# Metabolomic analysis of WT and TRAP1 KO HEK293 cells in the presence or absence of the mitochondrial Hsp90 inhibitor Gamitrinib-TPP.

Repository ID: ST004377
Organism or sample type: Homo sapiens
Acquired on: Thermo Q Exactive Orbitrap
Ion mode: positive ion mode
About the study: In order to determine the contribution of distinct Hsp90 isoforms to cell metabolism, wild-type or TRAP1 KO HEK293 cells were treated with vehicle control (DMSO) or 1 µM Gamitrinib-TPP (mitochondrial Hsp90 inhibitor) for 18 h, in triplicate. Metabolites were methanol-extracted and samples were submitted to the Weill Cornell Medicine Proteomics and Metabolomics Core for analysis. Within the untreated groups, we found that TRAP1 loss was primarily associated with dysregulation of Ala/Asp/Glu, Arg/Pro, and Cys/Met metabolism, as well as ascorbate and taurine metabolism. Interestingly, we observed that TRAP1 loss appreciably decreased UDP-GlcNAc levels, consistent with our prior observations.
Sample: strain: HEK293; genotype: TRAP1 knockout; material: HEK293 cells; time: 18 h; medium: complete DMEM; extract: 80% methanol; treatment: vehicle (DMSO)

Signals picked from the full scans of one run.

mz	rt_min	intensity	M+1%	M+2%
83.060	9.96	1.4e6	-	-
133.074	10.00	2.5e6	-	-
104.992	10.00	2.4e5	-	-
83.060	10.02	1.7e6	-	-
81.045	10.02	9.5e5	-	-
120.066	10.06	6.6e5	-	-
124.087	10.08	9.4e5	-	-
176.041	10.08	9.0e5	-	-
307.110	10.10	3.7e5	-	-
132.071	10.12	2.4e6	-	-
114.091	10.12	2.2e6	-	-
90.055	10.12	1.9e6	-	-
172.031	10.14	3.9e5	-	-
411.161	10.14	3.6e5	18	-
154.059	10.16	2.8e7	0	-
280.092	10.16	3.9e6	10	-
258.110	10.16	3.4e6	8	1
285.128	10.16	3.4e6	9	-
83.060	10.16	2.0e6	-	-
156.077	10.16	1.6e6	-	-
155.062	10.16	1.2e6	10	-
132.069	10.16	6.2e5	-	-
296.066	10.16	4.4e5	8	-
132.060	10.16	3.1e5	-	-
249.156	10.16	3.1e5	-	-
195.085	10.16	2.4e5	-	-
132.062	10.16	2.4e5	-	-
263.146	10.18	1.9e7	9	1
136.048	10.18	7.2e6	4	-
90.055	10.18	3.2e6	-	-
416.197	10.18	7.6e5	-	-
389.179	10.18	2.8e5	-	-
132.077	10.20	3.9e8	0	-
170.032	10.20	4.7e6	5	-
133.074	10.20	4.5e6	6	-
118.086	10.20	1.1e6	-	-
177.075	10.20	5.7e5	-	-
114.066	10.20	5.0e5	-	-
264.143	10.20	3.8e5	-	-
155.056	10.20	3.4e5	-	-
87.079	10.20	2.6e5	-	-
133.080	10.22	1.8e7	2	1
132.072	10.24	2.5e6	-	-
132.101	10.24	5.3e5	-	-
132.086	10.24	4.7e5	-	-
260.135	10.24	3.6e5	-	-
295.098	10.24	3.2e5	-	-
158.165	10.24	2.6e5	-	-
132.082	10.26	3.4e6	-	-
391.101	10.26	9.0e5	13	-
132.085	10.26	6.8e5	-	-
110.071	10.28	5.9e5	-	-
120.065	10.30	2.5e7	4	-
90.055	10.30	7.9e6	3	-
164.029	10.32	1.7e6	4	-
102.055	10.32	1.5e6	5	-
158.154	10.32	1.2e6	-	-
74.060	10.32	9.9e5	-	-
129.066	10.34	1.5e7	5	-
178.059	10.34	7.3e6	6	-
203.052	10.34	7.5e5	10	-
125.071	10.34	5.7e5	7	-
194.033	10.34	4.6e5	-	-
200.040	10.34	4.0e5	-	-
305.069	10.34	3.6e5	-	-
269.039	10.34	2.4e5	-	-
90.055	10.36	7.9e6	3	-
156.070	10.36	4.5e5	-	-
247.057	10.36	4.1e5	5	-
81.045	10.38	8.7e5	-	-
105.042	10.38	8.3e5	-	-
157.074	10.38	7.8e5	6	-
131.082	10.38	2.6e5	-	-
156.077	10.40	6.7e7	7	-
110.071	10.40	1.5e6	7	-
104.071	10.40	4.2e5	-	-
322.106	10.44	3.2e5	14	-
146.092	10.50	1.1e6	-	-
295.000	10.50	2.4e5	-	-
81.045	10.53	1.0e6	-	-
84.044	10.53	3.3e5	-	-
125.071	10.55	6.2e5	-	-
101.071	10.55	4.3e5	-	-
114.091	10.57	2.3e6	-	-
304.100	10.57	1.0e6	12	-
398.033	10.57	7.9e5	9	12
773.076	10.57	5.1e5	-	-
420.015	10.57	4.5e5	-	-
112.023	10.57	3.8e5	-	-
795.058	10.57	3.3e5	30	27
235.041	10.57	3.2e5	-	-
229.118	10.57	3.2e5	-	-
92.016	10.57	3.0e5	-	-
274.090	10.57	2.7e5	-	-
126.022	10.58	4.1e7	2	5
282.118	10.58	8.6e6	11	2
110.027	10.58	6.5e6	-	-
148.004	10.58	2.1e6	-	-
83.060	10.58	1.9e6	-	-
252.107	10.58	1.9e6	8	-
